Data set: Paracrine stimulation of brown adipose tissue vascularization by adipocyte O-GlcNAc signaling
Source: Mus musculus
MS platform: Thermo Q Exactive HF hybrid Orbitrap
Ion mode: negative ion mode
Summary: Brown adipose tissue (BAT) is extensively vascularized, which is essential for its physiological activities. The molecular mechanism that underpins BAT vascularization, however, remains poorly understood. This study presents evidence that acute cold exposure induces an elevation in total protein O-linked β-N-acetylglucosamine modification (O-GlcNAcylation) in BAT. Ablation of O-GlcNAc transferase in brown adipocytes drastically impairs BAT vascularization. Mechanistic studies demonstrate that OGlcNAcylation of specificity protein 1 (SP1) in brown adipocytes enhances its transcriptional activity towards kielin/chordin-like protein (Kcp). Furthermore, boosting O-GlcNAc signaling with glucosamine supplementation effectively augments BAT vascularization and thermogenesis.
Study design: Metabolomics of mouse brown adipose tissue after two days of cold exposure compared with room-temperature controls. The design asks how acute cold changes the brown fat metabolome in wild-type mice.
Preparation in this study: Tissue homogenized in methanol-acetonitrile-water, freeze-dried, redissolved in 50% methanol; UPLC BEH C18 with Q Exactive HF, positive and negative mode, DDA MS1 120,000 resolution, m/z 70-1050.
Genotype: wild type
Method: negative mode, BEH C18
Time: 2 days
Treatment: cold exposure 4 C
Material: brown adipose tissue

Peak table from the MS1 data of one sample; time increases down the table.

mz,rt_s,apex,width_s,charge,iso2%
158.979,289,1.4e5,5,1,-
100.934,290,5.0e4,2,-,-
432.210,290,4.7e4,4,1,-
405.191,290,2.4e4,4,1,38
75.009,291,9.0e4,14,-,-
761.388,291,3.4e4,3,2,-
124.007,291,4.1e4,126,-,-
208.985,291,1.9e4,105,-,-
158.979,293,1.4e5,5,-,-
138.020,294,3.0e5,3,1,-
101.024,294,7.9e4,37,-,-
165.019,294,1.3e5,18,-,-
277.155,294,2.8e4,3,1,-
692.308,294,1.4e4,3,1,-
227.129,296,6.6e4,4,1,-
183.103,296,3.4e4,5,1,-
784.153,296,3.0e4,3,1,-
122.025,296,1.4e5,5,-,-
158.979,298,1.5e5,28,-,-
121.030,298,8.7e4,21,-,-
116.072,298,7.8e4,4,-,-
462.191,298,2.0e4,9,1,-
216.124,298,1.4e4,4,-,-
215.129,299,7.5e4,5,1,-
503.247,299,2.2e4,3,1,-
340.224,299,1.3e4,7,1,-
707.852,299,1.3e4,3,2,-
177.072,300,1.5e4,15,-,-
145.051,300,2.1e4,25,-,-
372.214,300,1.8e4,3,-,-
130.087,301,1.4e5,40,-,-
149.077,301,1.4e5,3,1,-
122.025,301,1.4e5,2,-,-
165.019,301,1.3e5,4,-,-
116.072,301,7.1e4,2,-,-
391.126,301,2.6e4,3,-,-
420.116,303,2.3e4,3,-,-
357.120,303,2.2e4,3,-,-
144.046,303,2.6e5,4,1,-
186.114,303,2.3e5,4,1,-
